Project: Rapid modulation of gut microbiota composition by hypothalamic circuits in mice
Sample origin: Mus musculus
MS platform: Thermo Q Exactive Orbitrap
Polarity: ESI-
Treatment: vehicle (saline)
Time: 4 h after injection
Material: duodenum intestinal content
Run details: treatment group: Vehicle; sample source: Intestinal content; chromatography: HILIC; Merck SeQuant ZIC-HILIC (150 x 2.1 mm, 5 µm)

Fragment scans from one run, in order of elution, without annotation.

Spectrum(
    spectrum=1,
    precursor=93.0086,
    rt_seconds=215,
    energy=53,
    peaks=[
    (64.0068, 362),
    (65.0146, 737),
    (65.9985, 202),
    (80.8941, 187),
    (93.0102, 1000)
]
)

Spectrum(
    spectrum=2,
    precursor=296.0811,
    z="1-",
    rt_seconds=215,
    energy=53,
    peaks=[
    (68.1068, 775),
    (86.7027, 904),
    (91.9896, 1000),
    (103.6575, 813),
    (114.9448, 859),
    (250.7915, 771)
]
)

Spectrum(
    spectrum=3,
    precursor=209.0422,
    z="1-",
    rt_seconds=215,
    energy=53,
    peaks=[
    (61.9883, 1000),
    (88.9495, 42),
    (91.9900, 58),
    (124.0109, 43)
]
)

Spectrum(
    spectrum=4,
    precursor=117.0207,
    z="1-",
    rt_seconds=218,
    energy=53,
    peaks=[
    (67.0720, 690),
    (75.0091, 825),
    (75.9968, 825),
    (91.9902, 1000)
]
)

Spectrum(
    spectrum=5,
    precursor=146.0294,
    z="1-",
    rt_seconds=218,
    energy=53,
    peaks=[
    (57.0345, 499),
    (59.0139, 533),
    (59.9995, 276),
    (79.8746, 310),
    (85.0299, 1000),
    (91.9908, 415),
    (117.9980, 317),
    (129.0213, 718)
]
)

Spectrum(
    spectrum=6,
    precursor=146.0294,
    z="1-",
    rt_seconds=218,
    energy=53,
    peaks=[
    (74.2269, 290),
    (90.8594, 307),
    (91.9917, 1000),
    (94.0284, 282),
    (128.3755, 301)
]
)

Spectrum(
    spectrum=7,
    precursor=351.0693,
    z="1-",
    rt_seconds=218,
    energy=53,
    peaks=[
    (54.9678, 683),
    (63.9521, 689),
    (69.5582, 710),
    (74.6256, 755),
    (83.1899, 847),
    (86.7166, 769),
    (96.4351, 870),
    (143.9852, 1000),
    (205.4329, 799)
]
)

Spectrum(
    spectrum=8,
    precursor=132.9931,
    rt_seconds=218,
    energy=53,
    peaks=[
    (59.8265, 148),
    (68.9959, 1000),
    (81.7868, 146),
    (113.2497, 152),
    (123.5331, 149)
]
)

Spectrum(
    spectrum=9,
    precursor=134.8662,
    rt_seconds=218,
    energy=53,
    peaks=[
    (89.0249, 124),
    (92.0261, 97),
    (125.9746, 86),
    (134.8669, 1000)
]
)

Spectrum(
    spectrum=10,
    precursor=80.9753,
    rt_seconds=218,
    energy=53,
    peaks=[
    (70.2813, 886),
    (70.5491, 1000)
]
)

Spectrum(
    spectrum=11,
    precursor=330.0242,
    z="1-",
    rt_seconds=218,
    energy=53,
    peaks=[
    (68.9959, 1000),
    (77.9832, 105),
    (81.8646, 111),
    (85.6759, 102),
    (86.4398, 101),
    (90.3150, 111),
    (187.0663, 121)
]
)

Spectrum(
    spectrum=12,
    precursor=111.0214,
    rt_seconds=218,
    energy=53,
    peaks=[
    (74.9300, 270),
    (79.9581, 559),
    (111.0219, 1000)
]
)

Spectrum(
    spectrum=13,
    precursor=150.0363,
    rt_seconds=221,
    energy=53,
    peaks=[
    (91.9932, 584),
    (104.1203, 372),
    (106.0059, 1000)
]
)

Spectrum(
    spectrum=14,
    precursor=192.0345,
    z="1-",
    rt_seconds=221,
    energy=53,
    peaks=[
    (60.3926, 459),
    (63.4560, 498),
    (73.1930, 545),
    (91.9927, 1000),
    (99.7795, 635),
    (108.8794, 501),
    (146.0308, 871),
    (157.3831, 594)
]
)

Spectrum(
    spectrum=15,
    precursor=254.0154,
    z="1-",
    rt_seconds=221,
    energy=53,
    peaks=[
    (61.9884, 1000),
    (71.8808, 45),
    (91.9925, 276),
    (169.0402, 50)
]
)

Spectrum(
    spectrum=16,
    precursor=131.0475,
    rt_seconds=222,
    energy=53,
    peaks=[
    (60.9422, 257),
    (62.9875, 240),
    (76.9874, 234),
    (88.0412, 1000),
    (91.9892, 299)
]
)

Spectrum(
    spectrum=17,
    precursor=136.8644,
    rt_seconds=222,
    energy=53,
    peaks=[
    (54.4777, 159),
    (55.3015, 152),
    (136.8645, 1000)
]
)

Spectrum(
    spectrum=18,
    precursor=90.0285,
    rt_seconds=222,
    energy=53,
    peaks=[
    (71.0827, 260),
    (79.5511, 254),
    (85.3052, 231),
    (90.0287, 1000)
]
)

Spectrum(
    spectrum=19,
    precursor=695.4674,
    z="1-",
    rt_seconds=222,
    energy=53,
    peaks=[
    (54.0576, 56),
    (78.9595, 1000),
    (91.9883, 212),
    (91.9945, 175),
    (413.7969, 65),
    (496.9901, 79),
    (695.4653, 108)
]
)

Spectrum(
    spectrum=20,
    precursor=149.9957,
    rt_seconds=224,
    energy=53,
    peaks=[
    (57.1343, 300),
    (61.7654, 324),
    (66.0358, 340),
    (82.6642, 352),
    (87.8526, 359),
    (103.3221, 442),
    (106.0058, 716),
    (146.3742, 402),
    (149.9961, 1000)
]
)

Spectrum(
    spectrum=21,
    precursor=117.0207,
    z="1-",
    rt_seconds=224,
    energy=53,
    peaks=[
    (54.0621, 36),
    (73.0297, 1000),
    (91.9932, 101),
    (99.0099, 108),
    (117.0209, 214)
]
)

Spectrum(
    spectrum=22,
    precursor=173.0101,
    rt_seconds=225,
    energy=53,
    peaks=[
    (68.0761, 284),
    (71.0140, 288),
    (91.9903, 1000),
    (124.9897, 346)
]
)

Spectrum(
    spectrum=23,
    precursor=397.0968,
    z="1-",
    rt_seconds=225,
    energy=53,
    peaks=[
    (79.9578, 548),
    (91.9889, 279),
    (91.9935, 376),
    (122.0395, 247),
    (148.8738, 238),
    (312.9220, 273),
    (317.1411, 1000),
    (397.1012, 407)
]
)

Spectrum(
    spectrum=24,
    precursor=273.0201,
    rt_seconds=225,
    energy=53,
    peaks=[
    (68.9959, 1000),
    (91.9924, 321),
    (125.1613, 268),
    (223.9609, 242),
    (250.1676, 260)
]
)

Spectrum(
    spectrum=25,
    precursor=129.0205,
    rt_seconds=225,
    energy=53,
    peaks=[
    (50.7863, 276),
    (52.6299, 282),
    (52.7496, 275),
    (72.4907, 292),
    (79.8754, 315),
    (84.9440, 1000),
    (95.5774, 395),
    (124.0437, 314)
]
)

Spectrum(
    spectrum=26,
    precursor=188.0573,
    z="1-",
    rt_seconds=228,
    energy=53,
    peaks=[
    (78.9942, 321),
    (91.9896, 461),
    (102.0575, 1000),
    (164.0688, 400),
    (165.0472, 488),
    (188.0571, 709)
]
)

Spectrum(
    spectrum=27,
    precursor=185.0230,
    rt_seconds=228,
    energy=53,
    peaks=[
    (68.9960, 743),
    (78.2528, 363),
    (78.8798, 308),
    (91.9883, 1000),
    (124.6130, 365),
    (164.5530, 369)
]
)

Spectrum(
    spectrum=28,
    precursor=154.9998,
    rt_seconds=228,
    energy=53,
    peaks=[
    (55.0188, 342),
    (86.0658, 270),
    (91.9919, 1000),
    (96.6274, 250)
]
)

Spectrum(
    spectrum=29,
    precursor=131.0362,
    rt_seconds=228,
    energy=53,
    peaks=[
    (58.9480, 431),
    (74.8917, 496),
    (88.0412, 572),
    (91.9910, 1000),
    (120.0026, 458)
]
)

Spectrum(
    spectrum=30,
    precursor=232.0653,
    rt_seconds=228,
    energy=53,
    peaks=[
    (52.5484, 228),
    (57.6557, 255),
    (57.7910, 206),
    (58.6204, 259),
    (63.8286, 271),
    (65.6128, 222),
    (79.9578, 1000),
    (80.9657, 545),
    (109.1471, 261),
    (211.4291, 240)
]
)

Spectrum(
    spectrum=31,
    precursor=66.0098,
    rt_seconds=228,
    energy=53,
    peaks=[
    (54.8589, 15),
    (55.4825, 15),
    (58.0087, 15),
    (66.0098, 1000)
]
)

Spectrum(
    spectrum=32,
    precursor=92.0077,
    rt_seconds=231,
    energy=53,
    peaks=[
    (54.0420, 823),
    (58.1362, 1000),
    (58.5176, 861),
    (64.6647, 957),
    (69.5460, 900),
    (78.9188, 992)
]
)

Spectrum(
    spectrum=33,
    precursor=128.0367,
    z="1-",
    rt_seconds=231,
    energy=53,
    peaks=[
    (71.9810, 99),
    (75.4946, 120),
    (77.8583, 104),
    (85.8075, 156),
    (91.9899, 180),
    (128.0365, 1000)
]
)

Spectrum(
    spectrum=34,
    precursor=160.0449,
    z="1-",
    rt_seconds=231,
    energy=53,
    peaks=[
    (50.9631, 438),
    (55.9697, 476),
    (61.9884, 556),
    (91.9908, 1000),
    (154.1667, 548)
]
)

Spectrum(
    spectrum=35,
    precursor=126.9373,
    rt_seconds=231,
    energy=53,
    peaks=[
    (54.6628, 140),
    (59.5742, 159),
    (64.4075, 161),
    (82.9466, 1000),
    (120.4153, 163),
    (121.0067, 168)
]
)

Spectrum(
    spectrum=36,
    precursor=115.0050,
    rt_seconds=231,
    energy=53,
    peaks=[
    (57.0566, 238),
    (63.0402, 284),
    (71.0143, 336),
    (91.9895, 1000)
]
)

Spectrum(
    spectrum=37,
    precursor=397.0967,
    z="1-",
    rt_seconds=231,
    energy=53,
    peaks=[
    (79.9577, 259),
    (91.9919, 301),
    (173.0703, 253),
    (245.9634, 210),
    (318.1454, 1000),
    (318.1774, 248),
    (356.1321, 229)
]
)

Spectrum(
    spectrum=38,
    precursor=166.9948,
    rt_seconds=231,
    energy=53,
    peaks=[
    (68.9959, 1000),
    (76.0350, 358),
    (94.9397, 415),
    (139.9691, 423),
    (146.9072, 396)
]
)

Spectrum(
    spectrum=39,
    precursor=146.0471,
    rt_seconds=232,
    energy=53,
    peaks=[
    (58.9961, 535),
    (91.9906, 1000),
    (105.9896, 448)
]
)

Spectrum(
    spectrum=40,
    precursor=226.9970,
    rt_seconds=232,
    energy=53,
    peaks=[
    (59.8882, 353),
    (91.9922, 1000),
    (98.9389, 363),
    (100.9933, 412),
    (169.1437, 365),
    (199.7835, 372)
]
)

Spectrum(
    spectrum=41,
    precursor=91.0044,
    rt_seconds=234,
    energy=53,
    peaks=[
    (57.2621, 891),
    (59.4124, 1000),
    (70.7611, 953),
    (77.0905, 812)
]
)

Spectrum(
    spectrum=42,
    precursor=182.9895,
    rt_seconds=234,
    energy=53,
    peaks=[
    (68.9959, 1000),
    (112.9871, 238)
]
)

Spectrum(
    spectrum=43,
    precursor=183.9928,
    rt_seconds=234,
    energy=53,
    peaks=[
    (50.9495, 58),
    (52.9827, 44),
    (68.9959, 1000),
    (69.9992, 481),
    (75.9468, 60),
    (91.9912, 141),
    (112.9868, 107),
    (113.9904, 193)
]
)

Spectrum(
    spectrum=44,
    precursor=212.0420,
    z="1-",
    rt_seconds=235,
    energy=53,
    peaks=[
    (61.9883, 1000),
    (76.1067, 85),
    (91.9897, 394),
    (102.9204, 104)
]
)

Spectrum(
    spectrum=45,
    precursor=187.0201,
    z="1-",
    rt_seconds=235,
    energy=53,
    peaks=[
    (50.9398, 753),
    (63.0786, 767),
    (63.9808, 830),
    (91.9890, 1000),
    (91.9940, 875),
    (128.1357, 866),
    (137.0262, 962)
]
)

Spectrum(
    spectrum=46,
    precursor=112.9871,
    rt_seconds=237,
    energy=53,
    peaks=[
    (68.9959, 1000),
    (112.9873, 33)
]
)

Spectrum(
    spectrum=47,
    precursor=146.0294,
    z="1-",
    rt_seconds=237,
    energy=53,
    peaks=[
    (51.0031, 523),
    (58.9961, 1000),
    (92.0195, 561),
    (105.1028, 490),
    (116.9644, 549),
    (121.9987, 519),
    (128.9490, 531),
    (130.1263, 507),
    (140.0321, 563),
    (146.0291, 580)
]
)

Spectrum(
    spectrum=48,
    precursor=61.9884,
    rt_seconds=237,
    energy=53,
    peaks=[
    (61.9884, 1000)
]
)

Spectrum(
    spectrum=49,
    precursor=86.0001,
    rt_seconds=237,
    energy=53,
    peaks=[
    (53.6388, 66),
    (58.3642, 71),
    (60.1082, 67),
    (62.6160, 77),
    (72.5928, 76),
    (79.9873, 86),
    (86.0002, 1000)
]
)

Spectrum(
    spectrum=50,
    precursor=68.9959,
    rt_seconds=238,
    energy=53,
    peaks=[
    (55.6364, 1000)
]
)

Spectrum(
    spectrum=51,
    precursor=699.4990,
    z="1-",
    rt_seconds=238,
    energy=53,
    peaks=[
    (78.9595, 1000),
    (91.9916, 40),
    (115.0577, 39),
    (152.9970, 79),
    (279.2331, 44),
    (283.2650, 125),
    (291.1169, 41),
    (559.6410, 45),
    (699.5010, 107)
]
)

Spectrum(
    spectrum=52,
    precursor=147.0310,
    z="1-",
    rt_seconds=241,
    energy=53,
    peaks=[
    (57.0346, 906),
    (85.0300, 443),
    (116.0522, 262),
    (129.0208, 1000),
    (147.0311, 406)
]
)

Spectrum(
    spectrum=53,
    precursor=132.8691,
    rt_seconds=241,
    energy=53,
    peaks=[
    (53.0559, 77),
    (68.9959, 767),
    (91.9910, 132),
    (112.9875, 113),
    (132.8694, 1000)
]
)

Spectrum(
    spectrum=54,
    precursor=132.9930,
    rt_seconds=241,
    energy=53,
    peaks=[
    (68.9959, 1000),
    (109.0497, 123),
    (112.9870, 207),
    (113.1188, 136)
]
)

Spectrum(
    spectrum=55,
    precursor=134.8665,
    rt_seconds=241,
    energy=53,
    peaks=[
    (65.0146, 95),
    (66.0098, 75),
    (66.9181, 71),
    (67.9429, 80),
    (89.0249, 175),
    (92.0261, 246),
    (134.8667, 1000)
]
)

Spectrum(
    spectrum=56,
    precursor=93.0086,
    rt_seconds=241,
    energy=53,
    peaks=[
    (56.5860, 287),
    (59.8608, 263),
    (65.0147, 522),
    (67.8999, 234),
    (77.3778, 286),
    (78.6880, 267),
    (93.0104, 1000)
]
)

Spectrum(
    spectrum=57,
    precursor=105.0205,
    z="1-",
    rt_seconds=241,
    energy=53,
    peaks=[
    (56.9248, 206),
    (59.0141, 222),
    (72.9936, 479),
    (78.0941, 240),
    (91.9885, 353),
    (91.9933, 292),
    (105.0206, 1000)
]
)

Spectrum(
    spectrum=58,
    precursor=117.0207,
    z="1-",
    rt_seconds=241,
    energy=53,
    peaks=[
    (54.4046, 454),
    (66.2308, 547),
    (66.9463, 575),
    (91.9902, 1000)
]
)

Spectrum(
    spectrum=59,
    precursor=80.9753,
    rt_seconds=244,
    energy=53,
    peaks=[
    (56.4570, 899),
    (58.1129, 927),
    (63.7462, 906),
    (68.3682, 1000),
    (73.0967, 962)
]
)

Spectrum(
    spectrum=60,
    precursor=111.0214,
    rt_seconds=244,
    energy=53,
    peaks=[
    (87.0030, 271),
    (95.9391, 307),
    (104.1234, 280),
    (111.0217, 1000)
]
)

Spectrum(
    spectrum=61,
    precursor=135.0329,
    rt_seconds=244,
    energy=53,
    peaks=[
    (55.9729, 269),
    (65.0143, 351),
    (89.0254, 1000),
    (91.9889, 365),
    (92.0262, 647),
    (135.0330, 695)
]
)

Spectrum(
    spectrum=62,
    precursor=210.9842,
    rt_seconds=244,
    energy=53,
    peaks=[
    (73.9540, 487),
    (83.0947, 492),
    (91.9925, 1000),
    (120.0901, 506),
    (130.9276, 571)
]
)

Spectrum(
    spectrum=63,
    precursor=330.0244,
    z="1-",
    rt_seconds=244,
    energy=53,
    peaks=[
    (68.9960, 1000),
    (91.9894, 681),
    (169.9533, 608),
    (281.9699, 584)
]
)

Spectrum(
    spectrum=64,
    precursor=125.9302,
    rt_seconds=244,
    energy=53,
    peaks=[
    (51.4432, 500),
    (55.2132, 518),
    (55.2974, 540),
    (57.6259, 528),
    (61.7304, 611),
    (74.8706, 551),
    (91.1385, 766),
    (125.9295, 1000)
]
)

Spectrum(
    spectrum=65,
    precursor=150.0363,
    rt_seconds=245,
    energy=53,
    peaks=[
    (56.0170, 410),
    (77.0431, 406),
    (91.9918, 838),
    (106.0056, 1000)
]
)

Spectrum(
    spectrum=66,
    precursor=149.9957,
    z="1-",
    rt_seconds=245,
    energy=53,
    peaks=[
    (52.8289, 756),
    (61.5235, 768),
    (66.0598, 702),
    (68.1518, 717),
    (75.8867, 1000),
    (77.3642, 869),
    (84.8326, 858)
]
)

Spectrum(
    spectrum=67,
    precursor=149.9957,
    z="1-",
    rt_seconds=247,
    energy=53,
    peaks=[
    (72.0061, 228),
    (83.0060, 228),
    (91.9904, 1000),
    (106.0058, 394),
    (143.0164, 221),
    (149.9958, 937)
]
)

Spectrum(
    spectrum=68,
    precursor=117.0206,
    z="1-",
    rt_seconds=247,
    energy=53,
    peaks=[
    (71.1022, 58),
    (73.0297, 1000),
    (99.0099, 62),
    (115.0771, 79),
    (117.0210, 242)
]
)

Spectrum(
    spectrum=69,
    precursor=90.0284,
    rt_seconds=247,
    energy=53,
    peaks=[
    (76.3617, 312),
    (90.0284, 1000)
]
)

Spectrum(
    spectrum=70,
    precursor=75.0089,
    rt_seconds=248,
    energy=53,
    peaks=[
    (74.3507, 392),
    (75.0092, 1000),
    (75.3050, 398)
]
)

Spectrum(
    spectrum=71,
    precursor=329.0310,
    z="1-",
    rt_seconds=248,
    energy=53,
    peaks=[
    (50.0201, 133),
    (63.9022, 181),
    (79.9578, 1000),
    (124.0088, 552)
]
)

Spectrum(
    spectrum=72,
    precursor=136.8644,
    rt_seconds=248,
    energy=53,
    peaks=[
    (66.5421, 419),
    (76.1622, 581),
    (78.6326, 432),
    (91.9927, 636),
    (124.0112, 463),
    (136.8644, 1000)
]
)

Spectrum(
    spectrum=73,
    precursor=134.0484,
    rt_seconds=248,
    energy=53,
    peaks=[
    (65.9914, 854),
    (86.6313, 735),
    (87.4858, 973),
    (100.1375, 932),
    (126.5824, 862),
    (134.0482, 1000)
]
)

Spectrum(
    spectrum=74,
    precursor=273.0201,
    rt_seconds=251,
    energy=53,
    peaks=[
    (68.9959, 1000),
    (69.0176, 284),
    (91.9918, 689),
    (112.9872, 306),
    (135.1008, 324),
    (166.8729, 386),
    (205.0110, 314)
]
)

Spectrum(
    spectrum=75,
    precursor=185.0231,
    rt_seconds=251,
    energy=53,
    peaks=[
    (65.9184, 355),
    (68.9959, 1000),
    (73.0596, 401),
    (91.9914, 487)
]
)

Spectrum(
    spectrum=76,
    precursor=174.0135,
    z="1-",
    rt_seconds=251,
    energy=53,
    peaks=[
    (50.5477, 646),
    (92.2138, 813),
    (93.9257, 728),
    (101.2645, 709),
    (116.8628, 1000),
    (143.3027, 718),
    (143.7229, 793)
]
)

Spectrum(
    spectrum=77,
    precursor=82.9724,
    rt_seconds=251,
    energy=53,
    peaks=[
    (50.6660, 930),
    (50.9218, 919),
    (51.2463, 876),
    (51.8148, 983),
    (52.3963, 923),
    (52.7412, 998),
    (53.0867, 928),
    (62.6867, 1000)
]
)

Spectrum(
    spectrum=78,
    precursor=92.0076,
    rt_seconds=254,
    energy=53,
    peaks=[
    (64.4739, 893),
    (71.0041, 966),
    (73.1449, 1000),
    (75.4415, 905)
]
)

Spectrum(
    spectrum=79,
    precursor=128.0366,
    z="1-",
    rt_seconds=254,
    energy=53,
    peaks=[
    (91.9878, 182),
    (91.9939, 371),
    (97.8590, 133),
    (128.0364, 1000)
]
)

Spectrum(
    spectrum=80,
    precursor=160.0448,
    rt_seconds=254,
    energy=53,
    peaks=[
    (51.9534, 258),
    (52.9783, 258),
    (54.8003, 277),
    (57.3446, 270),
    (58.5196, 269),
    (58.5903, 292),
    (62.4756, 259),
    (91.9901, 1000),
    (100.1883, 411),
    (129.3351, 383)
]
)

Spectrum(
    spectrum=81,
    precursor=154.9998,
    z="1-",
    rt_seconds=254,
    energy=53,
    peaks=[
    (54.9561, 669),
    (55.0189, 1000),
    (58.0171, 680)
]
)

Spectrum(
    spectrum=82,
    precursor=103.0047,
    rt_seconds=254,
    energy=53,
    peaks=[
    (71.0143, 724),
    (85.7116, 799),
    (91.0111, 737),
    (91.9917, 1000)
]
)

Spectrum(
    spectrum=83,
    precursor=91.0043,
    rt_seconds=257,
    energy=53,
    peaks=[
    (63.8196, 656),
    (69.0812, 705),
    (69.4375, 774),
    (72.5944, 672),
    (81.6280, 1000)
]
)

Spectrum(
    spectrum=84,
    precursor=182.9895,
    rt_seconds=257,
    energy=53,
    peaks=[
    (68.9959, 1000),
    (112.9871, 234)
]
)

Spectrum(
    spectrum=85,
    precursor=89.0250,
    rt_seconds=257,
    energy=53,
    peaks=[
    (54.0793, 9),
    (57.9422, 12),
    (71.0141, 33),
    (87.0093, 26),
    (89.0252, 1000)
]
)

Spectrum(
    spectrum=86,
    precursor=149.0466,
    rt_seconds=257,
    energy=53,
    peaks=[
    (52.4388, 772),
    (58.7574, 683),
    (59.0137, 1000),
    (66.1317, 728),
    (81.3793, 661),
    (84.6161, 843),
    (86.7188, 738),
    (122.0127, 707),
    (130.7422, 727)
]
)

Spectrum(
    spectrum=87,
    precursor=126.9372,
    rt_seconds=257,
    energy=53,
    peaks=[
    (50.8057, 369),
    (76.8261, 417),
    (82.9469, 1000),
    (90.7781, 417),
    (94.3861, 425),
    (102.5522, 462)
]
)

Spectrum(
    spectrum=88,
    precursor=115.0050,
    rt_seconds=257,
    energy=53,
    peaks=[
    (72.8779, 787),
    (85.9908, 896),
    (91.9907, 1000),
    (92.8702, 784),
    (99.8999, 860)
]
)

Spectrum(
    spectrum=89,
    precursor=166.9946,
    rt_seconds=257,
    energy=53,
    peaks=[
    (51.2996, 323),
    (66.4938, 334),
    (68.9960, 1000),
    (79.2246, 356),
    (86.7106, 402),
    (91.9907, 991),
    (98.7312, 400),
    (129.3774, 392),
    (139.2679, 440)
]
)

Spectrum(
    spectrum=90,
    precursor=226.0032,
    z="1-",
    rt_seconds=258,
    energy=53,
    peaks=[
    (67.0332, 563),
    (76.0035, 573),
    (88.9600, 570),
    (91.9896, 1000),
    (110.0330, 618),
    (171.8557, 659),
    (226.0062, 833)
]
)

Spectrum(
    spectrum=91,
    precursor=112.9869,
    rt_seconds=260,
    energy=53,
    peaks=[
    (68.9959, 1000),
    (112.9871, 31)
]
)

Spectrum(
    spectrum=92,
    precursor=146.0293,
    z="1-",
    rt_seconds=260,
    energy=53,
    peaks=[
    (58.9961, 925),
    (77.9374, 519),
    (79.8829, 548),
    (84.0096, 624),
    (101.9660, 547),
    (146.0300, 1000)
]
)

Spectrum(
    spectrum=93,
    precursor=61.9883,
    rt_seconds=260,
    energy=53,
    peaks=[
    (61.9884, 1000)
]
)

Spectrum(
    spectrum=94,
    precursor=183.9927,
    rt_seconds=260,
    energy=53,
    peaks=[
    (62.8956, 48),
    (68.9959, 1000),
    (69.9993, 498),
    (91.9926, 82),
    (112.9869, 95),
    (113.9906, 211)
]
)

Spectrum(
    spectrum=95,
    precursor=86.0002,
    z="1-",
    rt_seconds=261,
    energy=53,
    peaks=[
    (54.5648, 81),
    (56.3469, 93),
    (60.3680, 81),
    (60.6928, 85),
    (69.3159, 95),
    (75.8991, 93),
    (86.0003, 1000)
]
)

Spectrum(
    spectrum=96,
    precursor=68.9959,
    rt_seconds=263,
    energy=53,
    peaks=[
    (53.7788, 959),
    (56.8117, 1000)
]
)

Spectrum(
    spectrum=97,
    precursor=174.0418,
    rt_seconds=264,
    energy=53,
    peaks=[
    (58.0300, 653),
    (62.9306, 163),
    (88.0410, 1000),
    (168.1617, 242),
    (174.0425, 354)
]
)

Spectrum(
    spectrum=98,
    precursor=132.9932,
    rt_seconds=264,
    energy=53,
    peaks=[
    (55.6806, 114),
    (57.7065, 113),
    (65.4861, 125),
    (65.8139, 119),
    (68.9958, 1000),
    (70.4366, 123),
    (112.9870, 143)
]
)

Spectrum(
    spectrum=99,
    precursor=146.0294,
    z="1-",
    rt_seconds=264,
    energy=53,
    peaks=[
    (50.9691, 210),
    (69.9100, 229),
    (85.0303, 276),
    (91.9930, 1000),
    (103.0413, 290),
    (129.0212, 511)
]
)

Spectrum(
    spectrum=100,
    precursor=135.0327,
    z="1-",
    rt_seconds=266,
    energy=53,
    peaks=[
    (65.0145, 393),
    (66.0098, 157),
    (92.0262, 1000),
    (106.0298, 38),
    (133.0171, 27),
    (135.0328, 724)
]
)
